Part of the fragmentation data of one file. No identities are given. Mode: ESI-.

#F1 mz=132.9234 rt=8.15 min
115.921:100 132.923:5

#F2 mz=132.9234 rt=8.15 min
115.921:100 132.923:5

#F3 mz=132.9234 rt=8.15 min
115.921:100 132.923:5

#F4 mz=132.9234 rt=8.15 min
115.921:100 132.923:5

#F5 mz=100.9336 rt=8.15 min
99.926:100 100.926:24 100.934:4 100.968:1

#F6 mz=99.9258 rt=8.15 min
99.926:100

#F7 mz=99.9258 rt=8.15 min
99.926:100

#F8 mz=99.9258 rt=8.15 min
99.926:100

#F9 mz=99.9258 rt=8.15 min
99.926:100

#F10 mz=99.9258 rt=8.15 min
99.926:100

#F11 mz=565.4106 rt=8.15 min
565.411:100

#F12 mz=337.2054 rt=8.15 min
96.960:8 337.206:100

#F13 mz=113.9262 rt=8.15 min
97.931:26 113.926:100

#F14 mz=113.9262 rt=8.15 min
97.931:27 113.926:100

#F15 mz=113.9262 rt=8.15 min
97.931:25 113.926:100

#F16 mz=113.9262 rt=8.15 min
97.931:28 113.926:100

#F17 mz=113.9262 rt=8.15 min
97.931:27 113.926:100

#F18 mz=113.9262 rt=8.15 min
97.931:28 113.926:100

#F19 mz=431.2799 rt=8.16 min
431.280:100

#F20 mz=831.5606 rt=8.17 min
830.564:11 831.559:100

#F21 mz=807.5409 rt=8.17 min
804.540:100 805.544:48 807.541:16

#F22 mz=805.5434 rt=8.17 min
99.926:19 100.934:19 112.986:4 113.003:3 113.926:5 114.934:5 115.921:100 116.928:91 117.919:3 117.929:11 132.923:3 134.895:30 135.895:3 136.892:10 144.923:18 307.195:6 337.205:40 338.209:7 339.200:14 383.189:21 384.192:6 411.242:7 475.246:3 507.273:4 509.294:7 527.395:6 673.409:3 699.394:5 701.391:4 767.316:6 768.563:15 769.313:9 769.566:7 770.316:3 771.310:6 805.544:31

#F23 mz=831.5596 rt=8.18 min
116.929:2 768.319:2 771.565:2 831.562:100

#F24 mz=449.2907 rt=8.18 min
449.291:100

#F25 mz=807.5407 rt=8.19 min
113.024:1 179.056:1 322.275:1 571.493:1 589.503:1 659.369:1 661.373:1 695.348:1 697.349:1 733.327:2 735.323:1 769.301:3 769.567:26 771.307:4 771.571:5 807.544:100

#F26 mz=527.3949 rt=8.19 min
527.395:100

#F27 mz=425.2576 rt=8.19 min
425.258:100

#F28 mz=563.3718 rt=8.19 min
563.372:100

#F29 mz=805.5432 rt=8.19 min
113.024:1 179.056:1 322.276:1 589.503:2 657.369:1 659.374:2 695.346:2 697.344:1 731.324:2 733.324:2 767.300:2 769.324:5 769.567:34 805.545:100

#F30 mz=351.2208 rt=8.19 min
351.221:100

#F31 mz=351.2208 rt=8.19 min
96.960:14 351.221:100

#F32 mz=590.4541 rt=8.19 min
589.451:100 590.454:35

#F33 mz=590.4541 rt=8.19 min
78.986:17 79.957:27 80.965:13 94.981:12 241.217:20 242.221:17 255.233:31 256.237:28 590.454:100

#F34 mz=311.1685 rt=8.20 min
183.012:79 311.169:100

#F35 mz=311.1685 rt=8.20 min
183.012:71 311.169:100

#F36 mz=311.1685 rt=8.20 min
183.012:80 311.169:100

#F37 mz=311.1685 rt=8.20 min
183.012:76 311.169:100

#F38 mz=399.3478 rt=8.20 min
72.993:20 399.348:100

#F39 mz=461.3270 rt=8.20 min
461.327:100

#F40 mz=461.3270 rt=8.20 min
371.335:3 381.316:3 399.326:20 461.322:100
